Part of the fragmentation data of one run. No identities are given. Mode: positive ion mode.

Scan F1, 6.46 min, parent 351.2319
(95.0173 11)
(96.0883 21)
(97.1033 16)
(109.1034 15)
(135.0323 13)
(136.0588 12)
(145.1073 18)
(152.0675 14)
(183.0352 13)
(204.9633 11)
(226.1263 15)
(335.2619 11)
(349.1158 13)
(351.2360 100)

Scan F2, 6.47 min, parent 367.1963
(175.1186 5)
(183.1236 5)
(185.0412 5)
(185.9501 7)
(305.2473 5)
(311.2961 21)
(322.7125 6)
(331.2293 5)
(348.2083 6)
(363.3674 5)
(365.1464 5)
(365.2046 6)
(365.2652 7)
(367.1960 100)

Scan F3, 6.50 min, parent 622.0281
(164.9585 7)
(184.0775 8)
(221.1159 7)
(243.9416 13)
(391.9787 7)
(393.6702 7)
(393.9738 11)
(400.2755 8)
(411.4396 10)
(477.9875 10)
(540.0151 12)
(558.0192 11)
(619.3678 12)
(622.0330 100)

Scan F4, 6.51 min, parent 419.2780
(119.0260 6)
(138.0726 6)
(184.9910 5)
(197.1216 8)
(259.1797 5)
(339.2227 6)
(357.2020 9)
(357.2353 12)
(364.2084 6)
(397.2065 6)
(399.2614 5)
(408.7708 6)
(417.1602 6)
(419.2797 100)

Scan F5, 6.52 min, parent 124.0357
(102.9556 59)
(110.0145 100)
(115.9623 49)

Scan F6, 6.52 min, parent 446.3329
(85.1028 15)
(89.0075 12)
(120.0807 23)
(125.0031 12)
(160.9840 15)
(163.0172 27)
(247.0786 21)
(253.2905 15)
(339.2196 22)
(340.2329 16)
(357.2921 19)
(408.6951 13)
(424.8097 12)
(446.3337 100)

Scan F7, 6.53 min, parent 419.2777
(167.1065 7)
(172.0278 6)
(331.2151 8)
(335.8893 8)
(339.2228 16)
(358.1605 6)
(361.2087 9)
(364.2116 8)
(373.2126 8)
(399.7707 7)
(408.7770 9)
(409.7737 7)
(417.1935 7)
(419.2784 100)

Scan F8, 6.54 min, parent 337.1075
(89.0596 10)
(97.1029 10)
(107.0838 11)
(109.0296 7)
(135.0460 10)
(149.0149 9)
(198.9219 5)
(237.7444 10)
(276.1313 9)
(305.0962 7)
(317.2584 6)
(334.6568 5)
(335.1904 8)
(337.1059 100)

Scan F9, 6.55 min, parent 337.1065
(109.1060 11)
(111.0804 8)
(119.0825 9)
(121.0231 8)
(135.0012 10)
(135.1156 18)
(147.1163 10)
(240.0907 8)
(257.7773 11)
(284.9596 9)
(288.9014 7)
(291.7812 9)
(299.1029 7)
(337.1059 100)

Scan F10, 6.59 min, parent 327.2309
(81.0718 10)
(137.1345 7)
(145.0959 6)
(169.1052 6)
(181.1244 7)
(187.1516 6)
(221.1590 7)
(241.1987 10)
(286.3159 26)
(306.6894 6)
(311.7090 6)
(312.9470 8)
(325.2663 15)
(327.2275 100)

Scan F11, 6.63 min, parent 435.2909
(113.0003 30)
(153.0063 7)
(154.9834 7)
(169.0257 100)
(170.1094 8)
(331.2147 11)
(339.2162 9)
(343.1926 34)
(361.2063 16)
(370.2308 14)
(432.1080 8)
(432.7487 7)
(433.2175 7)
(435.2946 15)

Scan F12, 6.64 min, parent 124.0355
(116.9682 100)
(124.0385 74)

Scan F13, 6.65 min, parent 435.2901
(112.9980 46)
(169.0286 100)
(256.9827 8)
(281.0069 6)
(286.8084 8)
(295.1806 6)
(297.1925 6)
(305.1695 7)
(339.0175 6)
(343.1997 22)
(361.2063 12)
(413.2707 9)
(415.1456 6)
(422.7595 8)

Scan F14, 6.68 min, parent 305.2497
(107.0855 22)
(111.1164 12)
(121.1044 13)
(135.1152 19)
(139.0766 11)
(140.0707 13)
(151.1405 12)
(163.1515 16)
(177.1653 19)
(179.1064 13)
(203.1401 13)
(232.1624 12)
(244.3037 13)
(305.2537 100)

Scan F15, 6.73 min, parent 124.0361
(123.0561 100)
(123.9665 7)
(124.0306 5)
(124.0615 25)
(124.0861 18)

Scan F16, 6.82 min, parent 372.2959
(199.2215 9)
(241.1223 8)
(245.1540 9)
(268.2958 16)
(268.8902 10)
(283.2554 14)
(311.3012 28)
(318.0560 10)
(326.2983 13)
(339.2258 11)
(346.9799 9)
(359.1299 8)
(370.3604 14)
(372.2933 100)

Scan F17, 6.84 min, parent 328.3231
(123.1049 11)
(171.0801 9)
(195.1149 11)
(219.2166 9)
(220.8810 14)
(253.0498 14)
(254.1621 15)
(260.9213 10)
(281.8237 12)
(287.1885 11)
(308.2326 13)
(310.2986 15)
(313.2216 12)
(328.3278 100)

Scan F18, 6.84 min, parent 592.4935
(231.0523 5)
(265.1308 4)
(298.3126 19)
(411.9322 5)
(434.8552 5)
(446.7383 4)
(475.3130 6)
(478.0964 4)
(478.3417 6)
(532.2228 7)
(544.9007 4)
(577.7791 5)
(589.3873 6)
(592.4962 100)

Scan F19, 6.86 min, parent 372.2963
(183.0190 7)
(247.9347 8)
(251.1551 8)
(262.9963 12)
(268.2975 22)
(275.9007 7)
(311.2988 38)
(312.3015 9)
(325.2169 10)
(326.2884 18)
(349.1622 9)
(370.2239 7)
(370.3717 12)
(372.2967 100)

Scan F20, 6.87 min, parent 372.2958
(81.0691 16)
(87.0260 11)
(95.0838 14)
(149.0629 7)
(170.1070 7)
(222.0099 6)
(259.1813 6)
(268.2985 25)
(280.2639 8)
(295.9627 6)
(312.2939 10)
(365.0046 7)
(369.8126 8)
(372.2911 100)

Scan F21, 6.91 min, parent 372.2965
(76.0259 9)
(116.0526 7)
(123.1086 8)
(228.9898 6)
(256.9922 7)
(268.3033 17)
(269.2955 12)
(311.2941 17)
(312.2798 12)
(326.2626 6)
(334.8985 8)
(366.0192 9)
(370.3896 11)
(372.2921 100)

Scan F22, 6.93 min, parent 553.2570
(86.1007 4)
(99.0803 4)
(184.9899 5)
(230.0325 6)
(239.1706 5)
(331.2213 7)
(337.9561 5)
(386.2631 5)
(419.0865 4)
(465.7693 4)
(480.2621 4)
(491.1776 4)
(533.2751 5)
(553.2582 100)

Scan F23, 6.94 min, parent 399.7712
(86.0961 23)
(247.1179 14)
(256.1335 20)
(261.1389 13)
(313.2060 34)
(329.2534 16)
(331.2169 100)
(332.2264 13)
(339.2199 88)
(350.6693 15)
(357.2346 37)
(358.2345 28)
(380.2630 14)
(399.7701 17)

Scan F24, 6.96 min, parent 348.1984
(121.0334 4)
(152.0578 4)
(164.9890 3)
(187.0381 5)
(203.1445 4)
(219.1765 100)
(220.1836 6)
(226.9521 4)
(259.1604 5)
(317.1410 8)
(325.1666 7)
(335.1562 24)
(337.1591 6)
(348.1977 92)

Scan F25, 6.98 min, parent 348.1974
(119.0862 6)
(145.0228 4)
(170.1026 5)
(203.1440 20)
(219.1761 100)
(220.1801 22)
(263.1332 6)
(281.1454 6)
(317.1481 10)
(320.1350 5)
(335.1535 38)
(336.1559 10)
(339.1383 4)
(348.2003 86)

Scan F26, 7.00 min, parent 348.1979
(119.0849 7)
(136.0672 9)
(203.1439 24)
(219.1764 100)
(220.1831 15)
(227.1351 5)
(259.1744 7)
(298.2657 7)
(305.2603 8)
(317.1485 6)
(318.0439 5)
(335.1573 40)
(336.1591 21)
(348.1992 99)

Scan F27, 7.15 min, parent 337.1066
(149.0128 17)
(195.1150 11)
(196.0601 13)
(228.0179 12)
(228.9518 12)
(285.1065 12)
(303.2727 8)
(308.8847 9)
(321.2263 9)
(331.2154 9)
(335.2146 19)
(335.2516 11)
(335.2808 12)
(337.1028 100)

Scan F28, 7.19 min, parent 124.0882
(80.0503 45)
(96.0451 28)
(116.9692 31)
(124.0887 100)

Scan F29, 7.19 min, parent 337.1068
(87.0436 11)
(134.9992 9)
(152.0531 11)
(172.9458 7)
(191.1456 12)
(194.0063 13)
(202.9658 10)
(231.8521 13)
(256.8955 7)
(271.0086 12)
(277.0536 11)
(315.9739 7)
(324.8993 22)
(337.1104 100)

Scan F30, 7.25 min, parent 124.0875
(116.9702 13)
(124.0878 100)

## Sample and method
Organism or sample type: Mus musculus
MS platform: Bruker impact HD (Q-TOF)
Material: fetal brain
Time: embryonic day 17.5
Dataset: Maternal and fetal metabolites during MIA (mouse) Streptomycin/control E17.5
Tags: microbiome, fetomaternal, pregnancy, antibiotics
